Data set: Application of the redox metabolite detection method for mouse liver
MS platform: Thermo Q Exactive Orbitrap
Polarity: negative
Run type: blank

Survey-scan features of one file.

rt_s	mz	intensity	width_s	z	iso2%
1075	197.958	1.4e4	6	-	-
1075	274.925	1.4e4	17	-	-
1077	382.866	2.2e4	5	-	-
1077	137.967	1.9e4	11	-	-
1077	299.888	1.9e4	9	-	-
1077	278.882	1.6e4	9	-	-
1077	160.062	1.5e4	8	-	-
1077	107.934	1.2e4	6	-	-
1077	127.015	1.2e4	9	-	-
1078	94.038	1.3e4	12	-	-
1080	187.061	2.1e4	6	-	-
1080	296.883	1.8e4	7	-	-
1080	207.139	1.8e4	29	-	-
1080	163.077	1.6e4	32	-	-
1081	125.097	2.2e4	9	-	-
1081	211.134	2.1e4	14	-	-
1081	227.072	1.9e4	9	-	-
1081	197.155	1.6e4	9	-	-
1081	105.056	1.6e4	14	-	-
1081	340.862	1.1e4	9	-	-
1083	328.888	2.0e4	5	-	-
1083	234.933	1.7e4	18	-	-
1083	223.134	1.7e4	8	-	-
1083	164.940	1.6e4	20	-	-
1083	256.916	1.3e4	9	-	-
1083	119.050	1.3e4	6	-	-
1084	294.180	2.4e4	21	-	-
1084	139.077	1.9e4	32	-	-
1084	292.916	1.5e4	12	-	-
1084	319.884	1.5e4	12	-	-
1084	270.893	1.3e4	8	-	-
1084	280.207	1.3e4	15	-	-
1084	300.905	1.3e4	5	-	-
1084	74.025	1.2e4	6	-	-
1086	306.898	2.0e4	16	-	-
1086	97.030	1.5e4	21	-	-
1086	170.082	1.2e4	9	-	-
1086	278.881	1.1e4	14	-	-
1088	225.186	2.0e4	6	-	-
1088	145.087	1.7e4	14	-	-
